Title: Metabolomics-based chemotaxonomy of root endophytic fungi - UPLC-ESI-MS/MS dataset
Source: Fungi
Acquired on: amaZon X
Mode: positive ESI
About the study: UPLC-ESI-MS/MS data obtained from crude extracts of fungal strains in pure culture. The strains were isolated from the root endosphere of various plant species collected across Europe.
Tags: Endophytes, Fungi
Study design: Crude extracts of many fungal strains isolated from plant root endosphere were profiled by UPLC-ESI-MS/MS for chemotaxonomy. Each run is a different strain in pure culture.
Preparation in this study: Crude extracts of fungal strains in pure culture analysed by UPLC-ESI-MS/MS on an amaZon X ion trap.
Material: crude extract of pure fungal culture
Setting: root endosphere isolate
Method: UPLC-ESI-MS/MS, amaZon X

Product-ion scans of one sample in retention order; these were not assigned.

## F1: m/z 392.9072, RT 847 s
intense, over 25%:
149.036,279.096
moderate, 5 to 25%:
113.138,149.995,167.061,260.267,260.851,278.763,280.079,281.092,333.249,347.260
faint, up to 5%:
167.983,171.178,260.040,335.055,339.400,342.147,375.258

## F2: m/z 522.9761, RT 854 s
intense, over 25%:
298.344
moderate, 5 to 25%:
255.108,271.308,296.297,299.304,477.287,503.406,506.371,507.283
faint, up to 5%:
256.155,268.265,297.185,365.270,367.207,411.181,448.462,462.272,482.037,482.997,505.204,521.238

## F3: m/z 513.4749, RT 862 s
intense, over 25%:
256.309,283.269,327.141,399.138,479.386,495.341,496.344,511.357
moderate, 5 to 25%:
224.053,245.071,269.142,277.108,287.234,294.085,315.187,321.247,335.178,343.165,371.709,382.294,403.117,434.138,443.298,451.313,457.342,457.986,465.328,467.330,468.440,469.059,469.332,471.124,477.332,477.745,494.282,505.055

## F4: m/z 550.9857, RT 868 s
intense, over 25%:
298.360
faint, up to 5%:
296.342,300.368,491.352

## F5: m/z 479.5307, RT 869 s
intense, over 25%:
197.101
moderate, 5 to 25%:
198.203,295.166,329.201,355.103,446.428,458.187,461.259,461.911,462.406,462.975,463.299,477.241
faint, up to 5%:
196.064,269.147,280.116,313.126,338.998,359.131,423.200,429.427,432.433,433.163,434.382,439.112,450.960,458.963

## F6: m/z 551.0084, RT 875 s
intense, over 25%:
298.336,535.371
moderate, 5 to 25%:
299.351,491.314
faint, up to 5%:
341.295,439.265,461.334,531.406,549.327

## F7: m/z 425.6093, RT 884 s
intense, over 25%:
226.227,242.061,266.115,282.209,336.147,406.257,407.312,408.332,409.321,410.070
moderate, 5 to 25%:
159.177,163.022,171.052,172.209,187.084,195.084,196.085,245.302,251.022,254.303,255.021,274.740,311.059,312.053,322.302,338.772,355.209,383.239,383.991,384.214,389.365,396.398,398.239,406.433,406.868,411.709

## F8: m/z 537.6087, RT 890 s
intense, over 25%:
255.115
moderate, 5 to 25%:
197.077,213.070,256.119,497.254
faint, up to 5%:
198.079,441.232,479.376,491.319,519.367

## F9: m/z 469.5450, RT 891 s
intense, over 25%:
451.314,467.378
moderate, 5 to 25%:
212.107,241.123,270.270,271.156,283.152,300.277,301.221,326.182,328.155,335.124,337.107,339.068,340.264,386.123,391.202,393.276,396.257,405.104,410.284,413.288,414.158,417.375,422.286,424.437,427.284,431.835,433.327,434.361,441.179,449.278,450.273,451.077,452.334,453.300

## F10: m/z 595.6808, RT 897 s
intense, over 25%:
255.167,313.168
moderate, 5 to 25%:
271.110,314.162
faint, up to 5%:
593.430

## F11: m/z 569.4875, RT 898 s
intense, over 25%:
313.151
moderate, 5 to 25%:
255.137,271.128,314.166
faint, up to 5%:
213.114,256.166,272.153,312.384,371.119,567.335

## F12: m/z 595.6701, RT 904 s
intense, over 25%:
313.156
moderate, 5 to 25%:
255.126,271.122,314.155
faint, up to 5%:
213.077,256.095

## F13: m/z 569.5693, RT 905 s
intense, over 25%:
255.187,313.176,371.156
moderate, 5 to 25%:
229.146,256.130,271.141,284.270,297.147,299.110,311.239,312.297,314.175,372.174,381.340,425.295,426.200,471.298,486.306,487.345,495.396,497.270,511.222,525.349,527.190,535.337,550.177,550.520,551.381,553.312,554.103,559.217,561.397,567.600
faint, up to 5%:
300.209,327.122,389.225

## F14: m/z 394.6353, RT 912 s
intense, over 25%:
134.123,322.207,323.217
moderate, 5 to 25%:
135.127,282.181,324.214
faint, up to 5%:
252.156

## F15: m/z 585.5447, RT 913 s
intense, over 25%:
313.109,371.203,491.363,549.332
moderate, 5 to 25%:
256.103,272.942,275.025,281.264,295.219,314.175,331.225,372.038,395.276,439.245,441.193,472.383,484.245,486.353,505.365,506.023,506.343,524.280,527.381,528.137,529.402,538.299,540.056,541.294,549.525,550.238,554.251,564.742,566.341,567.401,568.384,569.460

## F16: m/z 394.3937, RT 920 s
intense, over 25%:
268.142,269.164
moderate, 5 to 25%:
134.085,199.101,211.156,249.114,251.077,267.193,309.221,323.214,335.277
faint, up to 5%:
171.101,225.093,227.175,270.136,283.250,291.120,336.187,375.244

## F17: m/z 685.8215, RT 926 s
intense, over 25%:
313.334,330.147,371.178,455.240,515.397,612.366,683.334,684.316

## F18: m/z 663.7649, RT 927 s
intense, over 25%:
551.274,607.270,608.278
moderate, 5 to 25%:
495.230,496.160,552.264,553.305
faint, up to 5%:
609.328

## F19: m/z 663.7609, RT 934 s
intense, over 25%:
551.283,607.301,608.272
moderate, 5 to 25%:
495.252,496.250,552.260,553.274,609.315

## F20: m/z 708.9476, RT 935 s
intense, over 25%:
607.318,663.382,664.326
moderate, 5 to 25%:
429.268,608.273,665.392
faint, up to 5%:
609.315,707.324

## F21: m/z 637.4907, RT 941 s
intense, over 25%:
355.177,577.382,578.375
moderate, 5 to 25%:
295.144,297.133,356.185,519.389,520.304,579.339,635.432
faint, up to 5%:
237.104,298.169

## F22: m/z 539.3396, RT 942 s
intense, over 25%:
255.125
moderate, 5 to 25%:
151.129,197.083,213.134,256.219,281.319,311.346,327.186,411.168,423.257,424.431,497.238,520.248,521.270,522.412,523.380,537.268,537.560
faint, up to 5%:
199.123,343.261,377.834,391.323,477.425,483.125,489.520,491.353,492.022,495.224,522.650

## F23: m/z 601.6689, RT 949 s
intense, over 25%:
349.141
moderate, 5 to 25%:
350.155,351.181,459.296,545.404,599.429
faint, up to 5%:
350.222,415.176

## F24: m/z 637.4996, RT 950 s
intense, over 25%:
355.192,577.391,578.362
moderate, 5 to 25%:
295.166,297.152,313.109,356.168,519.364,520.383,579.368,619.230,635.387
faint, up to 5%:
253.130,255.103,535.372,595.285,633.404

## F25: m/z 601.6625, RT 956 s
intense, over 25%:
349.162
moderate, 5 to 25%:
350.179,415.196,459.340,545.353,557.385,599.376
faint, up to 5%:
584.390

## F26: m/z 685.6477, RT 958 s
intense, over 25%:
683.368
moderate, 5 to 25%:
355.020,371.238,399.278,403.134,429.175,430.018,469.292,515.364,543.294,559.354,637.350,640.249,647.536,649.261,651.393,653.622,662.022,665.472,667.351,668.328,668.802,669.366,679.367,680.392,681.396,682.401,682.682,683.893
faint, up to 5%:
375.228,428.291,431.062,466.178,503.337,514.201,641.281

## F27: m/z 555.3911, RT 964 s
intense, over 25%:
519.368,520.382
moderate, 5 to 25%:
371.144,461.333,553.405
faint, up to 5%:
273.090,298.363,462.379,537.286,539.271

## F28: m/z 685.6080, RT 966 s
intense, over 25%:
683.399
moderate, 5 to 25%:
383.189,429.154,431.113,515.246,519.317,606.179,640.244,651.291,667.443,668.154,670.211,683.868
faint, up to 5%:
285.165,328.022,356.053,357.117,428.898,499.230,500.116,511.346,513.144,514.971,544.303,549.240,557.380,575.741,615.835,624.420,638.421,639.199,652.649,665.787,666.486,668.316,673.866

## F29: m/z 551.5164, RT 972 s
intense, over 25%:
295.180,298.325,509.310
moderate, 5 to 25%:
152.991,197.138,200.016,224.929,237.125,253.133,263.114,277.229,291.192,296.185,299.274,307.044,313.241,323.226,353.161,370.303,383.272,405.303,407.155,415.272,425.229,465.296,484.143,504.459,507.253,510.263,511.393,532.372,533.390,534.458,535.489,540.243,549.395

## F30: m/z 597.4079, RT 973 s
intense, over 25%:
313.189,595.390
moderate, 5 to 25%:
255.125,271.119,305.223,314.172,339.140,341.314,371.223,469.243,481.158,509.041,534.711,551.169,575.762,578.502,579.225,581.312,588.806,589.275
faint, up to 5%:
256.124,272.011,297.147,327.209,375.195,440.213,502.597,534.176,539.321,550.238,554.300,555.224,557.411,559.217,563.277,579.433

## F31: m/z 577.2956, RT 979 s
intense, over 25%:
535.353,575.336
moderate, 5 to 25%:
295.134,296.160,536.328,559.282
faint, up to 5%:
253.160,319.241,431.224,505.261,537.323,558.502,560.418

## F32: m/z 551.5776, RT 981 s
intense, over 25%:
298.326
moderate, 5 to 25%:
195.015,220.211,224.970,263.061,272.161,273.125,277.151,287.174,296.359,299.336,300.278,307.258,339.242,348.261,363.230,423.256,425.212,452.335,465.256,479.200,485.354,491.243,504.346,505.259,507.181,508.198,510.358,511.230,515.371,531.233,533.399,534.478,535.362,545.538,549.396

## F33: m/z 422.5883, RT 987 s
intense, over 25%:
134.144,336.241,337.242
moderate, 5 to 25%:
148.091,296.205,322.239,323.226,338.244,350.249,351.278
faint, up to 5%:
162.122,364.351,405.167

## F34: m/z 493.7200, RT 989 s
intense, over 25%:
381.213
moderate, 5 to 25%:
239.056,243.087,252.172,259.207,261.110,265.257,269.081,270.336,311.109,382.120,382.305,387.110,414.276,419.100,437.178,439.142,443.436,447.065,448.358,449.371,452.296,471.868,472.795,473.280,474.415,475.201,475.412,476.404,477.363
faint, up to 5%:
266.064,298.212,313.089,327.273,350.194,378.956

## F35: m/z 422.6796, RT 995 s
intense, over 25%:
134.109,336.250,337.237
moderate, 5 to 25%:
148.120,296.269,322.249,338.257,350.237,351.259
faint, up to 5%:
135.092,323.214,352.269

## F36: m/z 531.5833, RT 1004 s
intense, over 25%:
349.107,513.278,515.272
moderate, 5 to 25%:
188.154,205.114,218.962,233.010,250.147,267.128,275.054,350.100,351.239,352.203,361.377,362.747,373.096,402.241,403.772,416.279,417.232,419.320,451.412,470.221,473.281,474.330,475.402,482.993,485.314,486.832,487.301,497.411,510.211,512.121,512.441,514.449,529.464

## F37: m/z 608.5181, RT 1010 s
intense, over 25%:
355.031,605.348,606.459
moderate, 5 to 25%:
199.253,227.095,229.063,271.209,325.241,339.018,347.228,365.303,367.168,395.210,437.284,450.338,475.303,485.357,495.159,505.335,545.219,546.665,547.243,547.489,549.413,551.268,560.360,563.344,571.476,584.241,588.829,589.412,590.417,591.468,592.321,603.448,604.331

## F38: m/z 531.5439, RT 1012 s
intense, over 25%:
349.101,474.270,475.252,513.377,515.259
moderate, 5 to 25%:
173.022,175.147,177.124,260.145,275.234,277.097,305.178,311.161,327.325,331.171,350.232,359.137,365.124,375.211,395.758,411.338,418.283,422.117,463.036,472.311,481.327,483.278,484.976,485.268,487.248,488.103,490.754,512.175,514.322,516.269,529.487

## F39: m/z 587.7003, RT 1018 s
intense, over 25%:
335.138,530.321
moderate, 5 to 25%:
295.135,317.168,336.134,474.294,531.272,543.372,544.457,570.328
faint, up to 5%:
215.010,293.148,309.178,375.305,415.268,445.260,446.743,475.331,485.397,503.465,521.397,529.296,569.274

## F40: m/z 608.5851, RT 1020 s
intense, over 25%:
355.024,519.415,547.403,603.336,606.361
moderate, 5 to 25%:
202.026,268.978,283.239,284.934,311.172,321.087,339.265,354.184,357.138,361.231,371.107,447.302,463.363,495.199,535.417,551.185,552.337,561.117,561.334,563.425,571.397,572.515,573.356,580.204,590.395,591.263,591.457,592.279,592.503,604.230,606.550
